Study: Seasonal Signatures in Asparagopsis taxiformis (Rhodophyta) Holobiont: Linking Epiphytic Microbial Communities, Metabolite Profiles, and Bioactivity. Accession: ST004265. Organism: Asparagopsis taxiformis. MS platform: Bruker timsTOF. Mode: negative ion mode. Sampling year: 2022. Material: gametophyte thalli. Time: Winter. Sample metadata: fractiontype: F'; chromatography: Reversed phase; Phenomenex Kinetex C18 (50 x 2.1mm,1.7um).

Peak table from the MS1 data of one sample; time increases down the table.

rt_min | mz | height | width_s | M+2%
5.39 | 314.8166 | 1.5e3 | 17 | -
5.39 | 434.6919 | 1.2e3 | 25 | -
5.42 | 436.7354 | 5.4e3 | 9 | -
5.42 | 424.7337 | 3.6e3 | 8 | -
5.42 | 422.7353 | 3.2e3 | 9 | -
5.42 | 434.7379 | 3.1e3 | 11 | -
5.42 | 480.7613 | 2.9e3 | 6 | -
5.42 | 438.7325 | 2.9e3 | 19 | -
5.42 | 440.1824 | 2.8e3 | 8 | -
5.42 | 642.5961 | 2.5e3 | 10 | -
5.42 | 474.7671 | 2.3e3 | 6 | -
5.42 | 632.6052 | 2.2e3 | 6 | -
5.42 | 498.1264 | 1.9e3 | 6 | -
5.42 | 310.7580 | 1.2e3 | 13 | -
5.44 | 452.6424 | 2.2e3 | 13 | -
5.44 | 309.1713 | 2.0e3 | 10 | -
5.44 | 390.6840 | 1.6e3 | 26 | -
5.47 | 268.8283 | 4.9e3 | 18 | -
5.47 | 416.6803 | 4.0e3 | 43 | -
5.47 | 266.8304 | 2.5e3 | 19 | -
5.47 | 438.6831 | 2.1e3 | 13 | -
5.47 | 270.8259 | 2.0e3 | 18 | -
5.47 | 398.7342 | 1.8e3 | 8 | -
5.47 | 700.9489 | 1.3e3 | 7 | -
5.50 | 600.6832 | 5.4e3 | 10 | -
5.50 | 560.5872 | 3.8e3 | 14 | -
5.50 | 638.5135 | 3.6e3 | 8 | -
5.50 | 646.5052 | 3.4e3 | 7 | -
5.50 | 366.7293 | 3.4e3 | 7 | -
5.50 | 678.6116 | 3.3e3 | 7 | -
5.50 | 680.6106 | 2.8e3 | 11 | -
5.50 | 448.7502 | 2.1e3 | 18 | -
5.50 | 643.0043 | 1.8e3 | 11 | -
5.50 | 446.7546 | 1.6e3 | 18 | -
5.53 | 528.6639 | 5.8e3 | 7 | -
5.53 | 621.0224 | 5.3e3 | 17 | -
5.53 | 530.6605 | 5.2e3 | 7 | -
5.53 | 510.6850 | 5.0e3 | 10 | -
5.53 | 476.6636 | 1.9e3 | 7 | -
5.53 | 558.5874 | 1.8e3 | 16 | -
